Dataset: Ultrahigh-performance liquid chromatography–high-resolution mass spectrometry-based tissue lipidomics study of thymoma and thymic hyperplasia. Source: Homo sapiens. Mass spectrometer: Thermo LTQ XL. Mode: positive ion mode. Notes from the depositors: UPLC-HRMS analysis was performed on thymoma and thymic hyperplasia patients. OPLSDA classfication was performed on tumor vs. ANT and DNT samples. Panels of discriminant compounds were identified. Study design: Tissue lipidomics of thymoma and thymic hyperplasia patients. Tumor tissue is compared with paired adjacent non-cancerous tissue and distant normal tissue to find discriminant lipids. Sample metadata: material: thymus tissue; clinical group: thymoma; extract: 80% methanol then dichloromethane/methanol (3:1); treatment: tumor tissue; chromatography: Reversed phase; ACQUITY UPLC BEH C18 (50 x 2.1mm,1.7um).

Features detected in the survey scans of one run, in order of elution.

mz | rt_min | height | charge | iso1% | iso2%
1142.243 | 0.58 | 8.0e3 | - | - | -
217.097 | 0.58 | 7.2e3 | - | - | -
106.049 | 0.60 | 5.6e4 | - | - | -
139.049 | 0.60 | 3.3e4 | - | - | -
498.256 | 0.60 | 2.7e4 | - | - | -
105.041 | 0.60 | 2.7e4 | - | - | -
287.243 | 0.60 | 2.7e4 | - | - | -
130.049 | 0.60 | 1.7e4 | - | - | -
133.060 | 0.60 | 1.6e4 | - | - | -
135.002 | 0.60 | 1.5e4 | - | - | -
214.180 | 0.60 | 1.1e4 | - | - | -
258.110 | 0.61 | 7.9e4 | - | - | -
122.924 | 0.61 | 5.8e4 | - | - | -
566.344 | 0.61 | 3.4e4 | - | - | -
156.076 | 0.61 | 2.6e4 | - | - | -
512.273 | 0.61 | 2.3e4 | - | - | -
207.998 | 0.61 | 1.0e4 | - | - | -
147.112 | 0.63 | 7.2e4 | - | - | -
682.425 | 0.63 | 6.0e4 | - | - | -
296.255 | 0.63 | 4.2e4 | - | - | -
823.361 | 0.63 | 3.3e4 | 1 | 40 | -
228.195 | 0.63 | 2.0e4 | - | - | -
818.406 | 0.64 | 5.2e4 | 1 | 50 | -
170.066 | 0.64 | 4.7e4 | - | - | -
275.266 | 0.64 | 2.4e4 | - | - | -
384.307 | 0.64 | 1.8e4 | - | - | -
794.704 | 0.64 | 1.7e4 | - | - | -
546.302 | 0.64 | 1.5e4 | - | - | -
530.271 | 0.64 | 1.4e4 | - | - | -
540.303 | 0.66 | 6.8e4 | 1 | 24 | -
433.250 | 0.66 | 3.3e4 | - | - | -
851.407 | 0.66 | 3.3e4 | - | - | -
108.060 | 0.66 | 2.0e4 | - | - | -
438.202 | 0.66 | 2.0e4 | - | - | -
616.416 | 0.66 | 1.4e4 | - | - | -
256.256 | 0.66 | 1.2e4 | - | - | -
463.277 | 0.66 | 8.1e3 | - | - | -
722.979 | 0.66 | 7.3e3 | - | - | -
732.502 | 0.67 | 2.3e4 | - | - | -
406.351 | 0.67 | 1.5e4 | - | - | -
115.068 | 0.67 | 1.1e4 | - | - | -
196.707 | 0.67 | 9.6e3 | - | - | -
274.789 | 0.67 | 9.0e3 | - | - | -
518.292 | 0.67 | 7.6e3 | - | - | -
1111.625 | 0.67 | 6.3e3 | - | - | -
524.451 | 0.67 | 5.9e3 | - | - | -
275.269 | 0.69 | 5.1e4 | - | - | -
196.787 | 0.69 | 4.1e4 | - | - | -
851.392 | 0.69 | 3.7e4 | 1 | 68 | 30
244.263 | 0.69 | 3.7e4 | - | - | -
555.523 | 0.69 | 2.7e4 | - | - | -
437.200 | 0.69 | 2.6e4 | - | - | -
151.035 | 0.69 | 2.1e4 | - | - | -
291.242 | 0.69 | 1.9e4 | - | - | -
318.309 | 0.69 | 1.9e4 | - | - | -
198.681 | 0.69 | 1.8e4 | - | - | -
198.684 | 0.69 | 1.6e4 | - | - | -
314.268 | 0.69 | 1.5e4 | - | - | -
483.246 | 0.69 | 1.4e4 | - | - | -
504.292 | 0.69 | 1.1e4 | - | - | -
534.279 | 0.69 | 1.0e4 | - | - | -
623.376 | 0.69 | 6.2e3 | - | - | -
304.299 | 0.70 | 3.9e4 | - | - | -
288.289 | 0.70 | 3.8e4 | - | - | -
274.309 | 0.70 | 3.4e4 | - | - | -
200.237 | 0.70 | 2.7e4 | - | - | -
432.207 | 0.70 | 2.3e4 | - | - | -
518.283 | 0.70 | 1.8e4 | - | - | -
134.044 | 0.70 | 1.6e4 | - | - | -
214.252 | 0.70 | 1.5e4 | - | - | -
529.323 | 0.70 | 1.1e4 | - | - | -
416.204 | 0.70 | 1.1e4 | - | - | -
315.408 | 0.70 | 8.8e3 | - | - | -
167.012 | 0.70 | 7.5e3 | - | - | -
1142.253 | 0.70 | 6.4e3 | - | - | -
152.143 | 0.71 | 1.3e4 | - | - | -
189.097 | 0.71 | 9.4e3 | - | - | -
343.294 | 0.71 | 8.7e3 | - | - | -
278.247 | 0.73 | 3.2e4 | - | - | -
678.950 | 0.73 | 1.2e4 | - | - | -
474.282 | 0.73 | 9.6e3 | - | - | -
113.107 | 0.74 | 5.3e4 | - | - | -
174.160 | 0.74 | 3.3e4 | - | - | -
294.242 | 0.74 | 2.8e4 | - | - | -
111.091 | 0.74 | 2.6e4 | - | - | -
145.169 | 0.74 | 2.1e4 | - | - | -
339.300 | 0.74 | 1.6e4 | - | - | -
700.461 | 0.74 | 1.3e4 | - | - | -
305.257 | 0.74 | 1.2e4 | - | - | -
590.399 | 0.76 | 6.8e4 | 2 | 40 | -
177.033 | 0.76 | 4.3e4 | - | - | -
274.283 | 0.76 | 3.4e4 | - | - | -
612.410 | 0.76 | 3.0e4 | 2 | 90 | -
634.422 | 0.76 | 2.9e4 | 2 | 51 | -
534.823 | 0.76 | 1.8e4 | 2 | 49 | -
115.122 | 0.76 | 1.8e4 | - | - | -
1118.736 | 0.76 | 1.6e4 | 1 | 81 | -
117.138 | 0.76 | 1.4e4 | - | - | -
116.143 | 0.76 | 1.3e4 | - | - | -
442.258 | 0.76 | 1.3e4 | - | - | -
1030.683 | 0.78 | 8.1e4 | 1 | 39 | 12
963.561 | 0.78 | 7.2e4 | 1 | 56 | -
490.797 | 0.78 | 4.1e4 | - | - | -
1007.587 | 0.78 | 3.9e4 | 1 | 50 | -
708.486 | 0.78 | 3.6e4 | - | - | -
512.811 | 0.78 | 3.6e4 | - | - | -
258.279 | 0.78 | 3.2e4 | - | - | -
638.327 | 0.78 | 3.1e4 | - | - | -
1074.708 | 0.78 | 2.9e4 | 1 | 55 | -
752.511 | 0.78 | 2.3e4 | - | - | -
656.435 | 0.78 | 1.9e4 | 2 | 66 | -
556.835 | 0.78 | 1.6e4 | - | - | -
796.537 | 0.78 | 1.5e4 | - | - | -
369.346 | 0.78 | 1.4e4 | - | - | -
314.341 | 0.78 | 1.3e4 | - | - | -
947.585 | 0.78 | 1.3e4 | - | - | -
1052.613 | 0.78 | 1.0e4 | - | - | -
513.313 | 0.78 | 9.8e3 | - | - | -
318.240 | 0.79 | 5.9e4 | - | - | -
620.434 | 0.79 | 5.2e4 | 1 | 25 | -
664.460 | 0.79 | 4.0e4 | 1 | 39 | -
815.507 | 0.79 | 3.9e4 | 1 | 35 | -
372.310 | 0.79 | 3.8e4 | - | - | -
766.495 | 0.79 | 3.3e4 | - | - | -
859.534 | 0.79 | 2.8e4 | - | - | -
903.559 | 0.79 | 2.4e4 | - | - | -
336.229 | 0.79 | 2.2e4 | - | - | -
436.307 | 0.79 | 2.2e4 | - | - | -
468.784 | 0.79 | 2.1e4 | - | - | -
315.300 | 0.79 | 1.4e4 | - | - | -
182.103 | 0.79 | 1.1e4 | - | - | -
334.213 | 0.81 | 7.0e4 | - | - | -
389.111 | 0.81 | 5.9e4 | - | - | -
771.482 | 0.81 | 5.0e4 | 1 | 41 | -
320.255 | 0.81 | 4.1e4 | - | - | -
576.408 | 0.81 | 3.4e4 | 1 | 48 | -
476.275 | 0.81 | 1.9e4 | - | - | -
564.246 | 0.81 | 1.7e4 | - | - | -
392.314 | 0.81 | 1.4e4 | - | - | -
468.307 | 0.82 | 6.4e4 | 1 | 17 | -
727.456 | 0.82 | 6.0e4 | 1 | 45 | -
582.293 | 0.82 | 5.9e4 | 1 | 24 | -
416.335 | 0.82 | 4.1e4 | - | - | -
1069.621 | 0.82 | 3.7e4 | - | - | -
406.136 | 0.82 | 3.2e4 | - | - | -
532.381 | 0.82 | 3.0e4 | - | - | -
1051.573 | 0.82 | 2.7e4 | 1 | 49 | -
488.356 | 0.82 | 1.9e4 | - | - | -
664.344 | 0.82 | 1.3e4 | - | - | -
632.436 | 0.82 | 9.9e3 | - | - | -
424.341 | 0.84 | 6.0e4 | 1 | 35 | -
868.595 | 0.84 | 4.1e4 | 1 | 44 | -
273.493 | 0.84 | 3.9e4 | - | - | -
502.203 | 0.84 | 2.3e4 | - | - | -
912.620 | 0.84 | 2.2e4 | - | - | -
662.481 | 0.84 | 1.9e4 | - | - | -
546.254 | 0.84 | 1.9e4 | - | - | -
198.666 | 0.84 | 1.7e4 | - | - | -
180.628 | 0.84 | 1.6e4 | - | - | -
169.622 | 0.84 | 1.4e4 | - | - | -
136.086 | 0.84 | 1.4e4 | - | - | -
1025.554 | 0.85 | 5.3e4 | 1 | 50 | -
283.741 | 0.85 | 4.9e4 | - | - | -
196.781 | 0.85 | 4.8e4 | - | - | -
824.569 | 0.85 | 4.4e4 | 1 | 55 | -
125.574 | 0.85 | 3.8e4 | - | - | -
361.273 | 0.85 | 3.7e4 | - | - | -
198.670 | 0.85 | 3.6e4 | - | - | -
572.254 | 0.85 | 3.5e4 | - | - | -
727.468 | 0.85 | 3.0e4 | - | - | -
618.456 | 0.85 | 2.9e4 | - | - | -
794.679 | 0.85 | 2.6e4 | - | - | -
679.459 | 0.85 | 2.0e4 | - | - | -
1053.591 | 0.85 | 2.0e4 | - | - | -
526.324 | 0.85 | 2.0e4 | - | - | -
573.395 | 0.85 | 1.6e4 | - | - | -
158.615 | 0.85 | 1.5e4 | - | - | -
190.804 | 0.85 | 1.2e4 | - | - | -
147.608 | 0.85 | 1.2e4 | - | - | -
296.246 | 0.85 | 9.2e3 | - | - | -
540.247 | 0.87 | 7.3e4 | 1 | 26 | -
574.428 | 0.87 | 6.2e4 | - | - | -
1021.620 | 0.87 | 6.1e4 | 1 | 62 | -
452.275 | 0.87 | 4.2e4 | - | - | -
111.622 | 0.87 | 4.1e4 | - | - | -
198.672 | 0.87 | 3.0e4 | - | - | -
1071.638 | 0.87 | 2.9e4 | - | - | -
284.330 | 0.87 | 2.5e4 | - | - | -
288.199 | 0.87 | 2.2e4 | - | - | -
574.398 | 0.87 | 1.6e4 | - | - | -
196.863 | 0.87 | 1.2e4 | - | - | -
995.604 | 0.87 | 1.2e4 | - | - | -
1142.252 | 0.87 | 1.2e4 | - | - | -
125.825 | 0.87 | 1.1e4 | - | - | -
361.259 | 0.87 | 9.5e3 | - | - | -
450.356 | 0.87 | 9.3e3 | - | - | -
196.703 | 0.87 | 8.5e3 | - | - | -
590.452 | 0.88 | 3.3e4 | - | - | -
590.442 | 0.88 | 3.2e4 | - | - | -
503.308 | 0.88 | 3.1e4 | - | - | -
